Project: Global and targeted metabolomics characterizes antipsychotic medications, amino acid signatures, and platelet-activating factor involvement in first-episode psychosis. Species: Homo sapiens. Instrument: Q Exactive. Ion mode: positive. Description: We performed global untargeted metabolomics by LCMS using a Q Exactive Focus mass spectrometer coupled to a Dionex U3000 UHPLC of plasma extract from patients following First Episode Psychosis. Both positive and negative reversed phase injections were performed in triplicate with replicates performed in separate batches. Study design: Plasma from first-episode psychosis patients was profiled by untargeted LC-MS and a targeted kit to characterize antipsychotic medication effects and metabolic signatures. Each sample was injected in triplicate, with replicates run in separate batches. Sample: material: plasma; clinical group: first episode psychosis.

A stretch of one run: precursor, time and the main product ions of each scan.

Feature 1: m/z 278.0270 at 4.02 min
[255.0110, 7]  [250.0062, 49]  [236.0711, 31]  [231.9954, 41]  [56.9651, 100]  [55.9346, 7]

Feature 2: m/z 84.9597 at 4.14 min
[84.9600, 20]  [71.9520, 13]  [61.9329, 3]  [56.9651, 100]

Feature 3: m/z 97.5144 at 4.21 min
[90.9476, 8]  [72.9372, 24]  [56.9651, 100]  [55.9347, 38]

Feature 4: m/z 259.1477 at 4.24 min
[236.9494, 18]  [235.9504, 7]  [234.9519, 22]  [219.1568, 8]  [218.1517, 100]  [194.9446, 5]  [111.0221, 5]  [97.0077, 27]  [95.0490, 8]  [93.8582, 5]  [60.9581, 17]  [56.9651, 54]  [55.9347, 8]  [51.0234, 7]

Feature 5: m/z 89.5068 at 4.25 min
[72.9371, 11]  [56.9651, 100]  [55.9348, 20]

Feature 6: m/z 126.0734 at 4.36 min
[120.9809, 11]  [102.9703, 22]  [93.0368, 12]  [84.9597, 70]  [71.9519, 13]  [56.9651, 100]

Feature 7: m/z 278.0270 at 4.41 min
[273.0203, 6]  [255.0106, 11]  [250.0057, 48]  [237.0753, 4]  [236.0718, 25]  [232.9977, 3]  [231.9951, 49]  [213.9849, 4]  [74.9754, 4]  [73.9914, 4]  [56.9651, 100]  [55.9348, 9]  [51.0234, 3]

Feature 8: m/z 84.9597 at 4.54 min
[84.9595, 21]  [71.9519, 12]  [56.9651, 100]  [53.0025, 3]

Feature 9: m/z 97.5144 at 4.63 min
[90.9478, 12]  [72.9372, 22]  [56.9651, 100]  [55.9347, 25]

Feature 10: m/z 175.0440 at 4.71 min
[125.0025, 28]  [106.9917, 5]  [97.0078, 52]  [58.0655, 5]  [57.0702, 5]  [56.9651, 100]  [55.9347, 25]  [53.9393, 6]  [51.0234, 4]

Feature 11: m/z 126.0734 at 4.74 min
[120.9809, 11]  [102.9702, 22]  [93.0367, 15]  [84.9597, 74]  [71.9519, 13]  [56.9651, 100]

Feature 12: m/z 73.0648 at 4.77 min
[55.0546, 100]

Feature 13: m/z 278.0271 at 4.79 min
[273.0220, 6]  [255.0112, 12]  [251.0083, 4]  [250.0058, 47]  [237.0751, 4]  [236.0717, 26]  [231.9951, 47]  [74.9755, 4]  [73.9914, 4]  [56.9651, 100]  [55.9348, 8]

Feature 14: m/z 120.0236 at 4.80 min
[120.0236, 26]  [97.0077, 100]  [56.9651, 26]  [53.0391, 5]  [50.0155, 5]

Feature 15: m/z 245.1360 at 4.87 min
[245.1362, 100]  [85.0283, 27]  [56.9651, 15]

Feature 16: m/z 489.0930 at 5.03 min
[489.0925, 14]  [422.1087, 13]  [421.1054, 100]  [62.9819, 8]

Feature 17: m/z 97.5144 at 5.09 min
[90.9476, 9]  [72.9372, 22]  [56.9651, 100]  [55.9348, 28]

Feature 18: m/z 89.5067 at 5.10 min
[72.9371, 19]  [56.9651, 100]  [55.9347, 34]

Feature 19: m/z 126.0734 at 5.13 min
[120.9809, 11]  [102.9703, 20]  [93.0367, 19]  [84.9597, 75]  [71.9519, 12]  [56.9651, 100]

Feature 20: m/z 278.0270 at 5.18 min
[274.1798, 3]  [250.0055, 40]  [236.0715, 15]  [231.9956, 44]  [73.9915, 3]  [56.9651, 100]  [55.9348, 5]

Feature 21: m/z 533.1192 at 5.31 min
[533.1228, 22]  [473.4413, 3]  [466.1356, 6]  [465.1322, 100]  [312.7181, 3]  [251.3099, 3]  [162.9979, 3]  [120.1179, 3]  [118.9716, 4]  [103.9848, 3]  [62.9820, 12]  [61.9744, 4]

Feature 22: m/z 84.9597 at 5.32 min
[84.9597, 19]  [71.9519, 11]  [56.9651, 100]  [53.0025, 4]

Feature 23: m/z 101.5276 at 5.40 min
[97.0077, 17]  [88.0231, 3]  [56.9651, 100]

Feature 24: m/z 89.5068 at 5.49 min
[72.9372, 12]  [56.9651, 100]  [55.9347, 18]

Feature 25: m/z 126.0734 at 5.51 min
[120.9808, 9]  [102.9703, 22]  [93.0367, 19]  [84.9597, 82]  [75.0262, 4]  [71.9520, 16]  [56.9651, 100]

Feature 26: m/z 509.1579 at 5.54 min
[509.1574, 100]  [488.3688, 7]  [228.1828, 7]  [193.8312, 8]  [119.0680, 7]  [91.9224, 11]  [86.9918, 6]  [81.9492, 5]  [62.9820, 12]

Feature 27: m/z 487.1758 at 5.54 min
[487.1758, 100]  [481.1155, 5]  [440.4019, 6]  [429.1665, 8]  [225.9309, 6]  [78.0657, 4]  [54.9531, 4]

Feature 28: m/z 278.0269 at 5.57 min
[273.0225, 4]  [255.0097, 4]  [251.0078, 4]  [250.0062, 40]  [237.0744, 3]  [236.0726, 17]  [231.9949, 38]  [73.9914, 5]  [72.9373, 4]  [56.9651, 100]  [55.9348, 3]

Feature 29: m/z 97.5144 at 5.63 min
[90.9476, 9]  [72.9372, 22]  [56.9651, 100]  [55.9348, 28]

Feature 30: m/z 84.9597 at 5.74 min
[84.9598, 27]  [81.9968, 3]  [71.9519, 18]  [56.9651, 100]  [53.0028, 4]

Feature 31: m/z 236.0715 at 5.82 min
[236.0702, 7]  [231.9950, 26]  [213.9226, 7]  [72.9372, 6]  [57.0704, 5]  [56.9651, 100]  [55.9348, 26]

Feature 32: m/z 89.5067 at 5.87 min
[72.9371, 19]  [56.9651, 100]  [55.9347, 18]

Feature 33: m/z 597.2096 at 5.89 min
[597.2103, 100]  [576.6838, 2]  [235.0553, 2]  [207.0246, 3]  [191.0286, 6]  [162.9978, 3]  [147.0028, 3]  [118.9716, 29]  [107.0079, 2]  [103.9844, 8]  [91.9250, 7]  [77.9688, 11]  [62.9820, 24]  [61.9741, 7]

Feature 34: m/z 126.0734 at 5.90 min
[120.9809, 9]  [102.9703, 22]  [93.0367, 33]  [84.9597, 81]  [75.0262, 4]  [71.9520, 13]  [56.9651, 100]

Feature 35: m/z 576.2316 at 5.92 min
[576.2315, 100]  [527.6080, 10]  [415.2827, 11]  [230.2530, 11]  [107.0085, 10]  [103.0391, 78]  [91.9251, 36]  [70.9181, 9]  [62.9820, 45]

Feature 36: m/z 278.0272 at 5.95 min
[255.0115, 9]  [250.0061, 29]  [236.0716, 12]  [231.9948, 28]  [73.9913, 4]  [56.9651, 100]  [55.9348, 9]

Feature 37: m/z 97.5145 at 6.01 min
[90.9477, 6]  [72.9373, 14]  [56.9651, 100]  [55.9348, 20]

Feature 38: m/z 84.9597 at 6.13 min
[84.9598, 30]  [71.9521, 16]  [56.9651, 100]

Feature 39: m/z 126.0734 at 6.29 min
[120.9810, 9]  [102.9704, 22]  [93.0367, 35]  [84.9597, 81]  [79.0211, 4]  [75.0261, 6]  [71.9519, 15]  [56.9651, 100]

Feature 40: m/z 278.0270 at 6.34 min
[273.0234, 4]  [255.0098, 3]  [250.0055, 45]  [236.0715, 13]  [231.9953, 44]  [149.0230, 3]  [73.9912, 3]  [56.9651, 100]  [55.9346, 4]

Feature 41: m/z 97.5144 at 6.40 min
[90.9477, 6]  [72.9372, 18]  [56.9651, 100]  [55.9347, 15]

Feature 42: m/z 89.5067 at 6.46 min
[72.9372, 15]  [56.9651, 100]  [55.9347, 25]

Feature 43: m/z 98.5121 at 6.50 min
[84.0601, 4]  [72.9372, 10]  [56.9651, 100]  [55.9746, 4]  [55.9348, 11]

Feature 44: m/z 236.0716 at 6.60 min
[236.0720, 8]  [231.9943, 23]  [105.0491, 6]  [72.9372, 6]  [56.9651, 100]  [55.9347, 28]  [52.0309, 4]

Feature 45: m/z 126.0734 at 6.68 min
[126.0734, 3]  [120.9810, 8]  [102.9703, 22]  [93.0367, 45]  [84.9597, 81]  [79.0210, 4]  [75.0261, 8]  [71.9520, 14]  [56.9651, 100]

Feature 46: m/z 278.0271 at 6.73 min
[255.0112, 8]  [250.0058, 32]  [236.0712, 4]  [231.9948, 33]  [73.9915, 7]  [56.9651, 100]  [55.9347, 3]

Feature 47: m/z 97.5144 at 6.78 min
[90.9478, 5]  [72.9372, 13]  [56.9651, 100]  [55.9347, 18]

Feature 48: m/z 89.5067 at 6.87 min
[72.9372, 19]  [56.9651, 100]  [55.9348, 21]

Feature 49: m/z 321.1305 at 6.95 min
[321.1310, 100]  [298.1325, 2]  [257.0094, 3]  [250.0070, 3]  [231.9953, 2]  [132.9772, 2]  [56.9651, 26]

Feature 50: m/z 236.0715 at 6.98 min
[236.0710, 6]  [231.9947, 30]  [213.9227, 7]  [73.9913, 8]  [56.9651, 100]  [55.9348, 24]

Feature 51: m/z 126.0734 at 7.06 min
[120.9809, 12]  [102.9703, 22]  [93.0367, 9]  [84.9597, 71]  [71.9520, 14]  [56.9651, 100]

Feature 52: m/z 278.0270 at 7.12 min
[255.0116, 9]  [250.0060, 33]  [236.0722, 16]  [231.9953, 36]  [73.9915, 9]  [56.9651, 100]

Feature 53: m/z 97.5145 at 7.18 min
[90.9474, 8]  [72.9372, 13]  [56.9651, 100]  [55.9347, 20]

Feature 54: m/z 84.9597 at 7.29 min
[84.9597, 23]  [71.9520, 16]  [56.9651, 100]  [56.0498, 3]  [53.0026, 6]

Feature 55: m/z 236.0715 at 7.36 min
[236.0715, 7]  [231.9956, 29]  [219.2307, 5]  [207.0839, 5]  [174.1979, 5]  [73.9914, 6]  [72.9372, 5]  [56.9651, 100]  [55.9347, 20]

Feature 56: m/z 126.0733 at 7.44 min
[120.9808, 12]  [102.9702, 23]  [93.0368, 4]  [84.9597, 68]  [71.9519, 13]  [56.9651, 100]

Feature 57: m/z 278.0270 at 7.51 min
[255.0107, 8]  [250.0058, 42]  [236.0708, 10]  [231.9951, 33]  [73.9913, 7]  [56.9651, 100]

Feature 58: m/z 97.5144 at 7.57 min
[90.9478, 5]  [72.9371, 11]  [56.9651, 100]  [55.9348, 16]

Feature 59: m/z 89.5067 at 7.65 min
[72.9372, 28]  [70.9164, 3]  [56.9651, 100]  [55.9348, 32]

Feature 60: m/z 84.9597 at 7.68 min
[84.9596, 17]  [71.9520, 17]  [56.9651, 100]  [53.0027, 4]
